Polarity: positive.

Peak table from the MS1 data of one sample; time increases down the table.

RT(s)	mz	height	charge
828	245.888	1.9e1	-
828	223.996	2.5e1	-
828	113.973	1.7e1	-
829	337.287	6.1e0	-
829	241.890	1.8e1	-
830	140.998	4.4e1	-
830	465.258	7.1e0	-
830	179.004	9.1e0	-
830	658.513	8.4e0	-
830	247.889	7.1e0	-
831	142.998	1.9e1	-
831	117.964	1.4e1	-
831	443.344	8.3e0	-
831	147.964	6.1e0	-
831	207.022	5.1e0	-
832	790.611	8.1e0	-
832	113.524	4.1e0	-
833	223.994	2.5e1	-
833	284.916	2.1e1	-
833	108.024	6.1e0	-
833	101.512	1.3e1	-
834	165.999	1.7e1	-
834	128.957	8.1e0	-
834	158.987	6.2e0	-
834	115.969	2.8e1	-
834	146.985	9.1e0	-
834	248.888	4.1e0	-
835	291.892	7.1e0	-
835	256.922	1.5e1	-
835	101.014	1.1e1	-
836	165.992	2.0e1	-
836	636.660	5.1e0	-
836	112.521	3.7e1	-
836	102.131	9.1e0	-
837	715.204	8.1e0	-
837	464.424	6.1e0	-
838	241.894	2.3e1	-
838	146.992	8.0e0	-
839	186.988	3.1e1	-
840	285.925	7.8e0	-
840	526.443	1.2e1	-
841	158.969	1.2e1	-
841	443.348	1.2e1	-
841	103.970	4.1e0	-
842	128.957	8.1e0	-
842	112.969	8.1e0	-
842	179.006	7.1e0	-
842	141.001	4.3e1	-
842	141.958	2.4e1	-
842	145.958	2.2e1	-
842	125.970	9.1e0	-
842	102.514	5.1e0	-
843	570.480	1.7e1	-
843	113.972	1.6e1	-
843	145.963	2.8e1	-
843	165.994	1.6e1	-
843	101.019	1.2e1	-
843	137.969	1.0e1	-
843	465.429	4.1e0	-
844	100.016	2.3e1	-
844	225.000	5.1e0	-
844	422.375	9.1e0	-
845	142.998	2.1e1	-
845	241.897	2.0e1	-
845	101.013	1.4e1	-
845	187.985	4.1e0	-
846	113.967	1.9e1	-
846	279.240	1.6e1	-
846	114.018	1.2e1	-
847	113.523	5.1e0	-
847	101.506	1.3e1	-
847	165.996	1.2e1	-
848	141.993	3.2e1	-
848	270.106	2.1e1	-
848	578.559	7.1e0	-
849	140.999	4.3e1	-
849	186.988	3.0e1	-
849	311.261	2.2e1	-
849	102.093	6.2e0	-
849	101.977	6.1e0	-
849	526.544	6.1e0	-
849	113.969	1.4e1	-
849	137.973	1.3e1	-
849	592.583	8.7e0	-
849	538.563	8.6e0	-
849	468.458	5.1e0	-
849	155.975	4.1e0	-
850	183.972	1.0e1	-
850	182.971	4.2e1	-
850	313.919	1.4e1	-
850	124.963	1.0e1	-
851	620.609	7.1e0	-
851	604.593	5.1e0	-
851	448.261	2.9e1	-
851	115.968	2.3e1	-
851	256.924	1.1e1	-
851	646.668	6.1e0	-
852	186.984	4.5e1	-
852	110.025	1.9e1	-
852	109.525	6.1e0	-
